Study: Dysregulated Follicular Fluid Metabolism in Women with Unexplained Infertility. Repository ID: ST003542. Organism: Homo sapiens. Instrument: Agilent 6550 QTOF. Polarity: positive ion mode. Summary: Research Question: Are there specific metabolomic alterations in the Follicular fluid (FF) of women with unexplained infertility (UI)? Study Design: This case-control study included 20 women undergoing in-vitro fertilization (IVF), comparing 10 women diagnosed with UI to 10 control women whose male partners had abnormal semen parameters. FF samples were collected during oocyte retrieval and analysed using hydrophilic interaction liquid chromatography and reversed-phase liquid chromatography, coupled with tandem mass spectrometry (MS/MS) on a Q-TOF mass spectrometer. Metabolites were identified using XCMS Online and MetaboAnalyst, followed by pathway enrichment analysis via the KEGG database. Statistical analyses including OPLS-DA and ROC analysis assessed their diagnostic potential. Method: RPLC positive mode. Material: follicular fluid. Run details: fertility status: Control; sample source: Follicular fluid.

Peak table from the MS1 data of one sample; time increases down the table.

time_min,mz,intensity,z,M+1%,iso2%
1.37,184.0915,5.5e3,-,-,-
1.37,369.0714,5.5e3,-,-,-
1.37,186.1095,5.5e3,-,-,-
1.37,218.1102,5.3e3,-,-,-
1.37,124.0843,5.0e3,-,-,-
1.37,150.0559,4.3e3,-,-,-
1.37,185.1122,4.2e3,-,-,-
1.37,231.0808,4.2e3,-,-,-
1.37,133.0298,4.2e3,-,-,-
1.37,294.1508,4.1e3,-,-,-
1.37,211.0909,3.0e3,-,-,-
1.37,197.0745,2.8e3,-,-,-
1.37,139.0487,2.5e3,-,-,-
1.37,378.9965,2.5e3,-,-,-
1.37,482.9535,2.5e3,-,-,-
1.37,307.0415,2.4e3,-,-,-
1.37,225.1065,2.3e3,-,-,-
1.37,310.1248,2.3e3,-,-,-
1.37,255.0801,1.8e3,-,-,-
1.37,213.1055,1.7e3,-,-,-
1.37,258.1394,1.6e3,-,-,-
1.37,215.1227,1.4e3,-,-,-
1.37,403.0626,1.2e3,-,-,-
1.44,381.0318,1.4e4,-,-,-
1.44,403.0138,1.3e4,-,-,-
1.44,400.2059,1.1e4,-,-,-
1.44,335.0908,9.3e3,-,-,-
1.44,104.0686,5.7e3,-,-,-
1.44,129.1004,5.4e3,-,-,-
1.44,335.0068,4.8e3,-,-,-
1.44,147.1105,4.1e3,-,-,-
1.44,183.0607,3.3e3,-,-,-
1.44,149.0575,3.0e3,-,-,-
1.44,206.0427,2.9e3,-,-,-
1.44,171.0604,2.8e3,-,-,-
1.44,418.9814,2.7e3,-,-,-
1.44,134.1150,2.2e3,-,-,-
1.44,119.0678,2.2e3,-,-,-
1.44,337.0041,2.1e3,-,-,-
1.44,180.8918,2.1e3,-,-,-
1.44,378.1972,2.1e3,-,-,-
1.44,383.0256,2.0e3,-,-,-
1.44,202.0437,1.9e3,-,-,-
1.44,544.9447,1.8e3,-,-,-
1.44,166.9146,1.7e3,-,-,-
1.44,121.0631,1.7e3,-,-,-
1.44,328.1356,1.5e3,-,-,-
1.44,192.0632,1.5e3,-,-,-
1.44,349.0256,1.4e3,-,-,-
1.44,125.0199,1.4e3,-,-,-
1.44,392.9655,1.3e3,-,-,-
1.44,199.1280,1.3e3,-,-,-
1.44,222.8757,1.2e3,-,-,-
1.44,195.1149,1.1e3,-,-,-
1.44,217.0447,1.1e3,-,-,-
1.51,153.0637,1.6e4,-,-,-
1.51,112.0744,8.3e3,-,-,-
1.51,160.1306,7.5e3,-,-,-
1.51,103.0373,7.3e3,-,-,-
1.51,102.0518,5.0e3,-,-,-
1.51,142.9364,3.8e3,-,-,-
1.51,396.9987,3.7e3,-,-,-
1.51,197.1119,3.7e3,-,-,-
1.51,323.2131,3.5e3,-,-,-
1.51,293.0214,3.3e3,-,-,-
1.51,320.1924,2.9e3,-,-,-
1.51,167.0548,2.7e3,-,-,-
1.51,256.1120,2.2e3,-,-,-
1.51,408.0184,1.9e3,-,-,-
1.51,168.0512,1.9e3,-,-,-
1.51,155.1152,1.8e3,-,-,-
1.51,209.0853,1.7e3,-,-,-
1.51,342.0465,1.6e3,-,-,-
1.51,362.1661,1.4e3,-,-,-
1.51,265.0207,1.3e3,-,-,-
1.51,389.0340,1.3e3,-,-,-
1.51,333.1052,1.2e3,-,-,-
1.51,189.0327,1.1e3,-,-,-
1.51,262.8845,1.0e3,-,-,-
1.51,463.0261,9.6e2,-,-,-
1.57,447.0523,1.6e4,1,20,7
1.57,229.0941,1.5e4,1,23,-
1.57,173.1259,9.3e3,-,-,-
1.57,135.0454,8.3e3,-,-,-
1.57,124.0484,7.2e3,-,-,-
1.57,115.0050,6.1e3,-,-,-
1.57,142.0836,5.5e3,-,-,-
1.57,253.0023,2.4e3,-,-,-
1.57,386.0370,2.4e3,-,-,-
1.57,148.9425,2.3e3,-,-,-
1.57,194.9612,2.3e3,-,-,-
1.57,229.1376,2.3e3,-,-,-
1.57,160.0527,2.2e3,-,-,-
1.57,343.0921,2.0e3,-,-,-
1.57,125.0683,1.9e3,-,-,-
1.57,133.0811,1.8e3,-,-,-
1.57,126.0892,1.8e3,-,-,-
1.57,174.1100,1.7e3,-,-,-
1.57,112.1104,1.7e3,-,-,-
1.57,266.1559,1.7e3,-,-,-
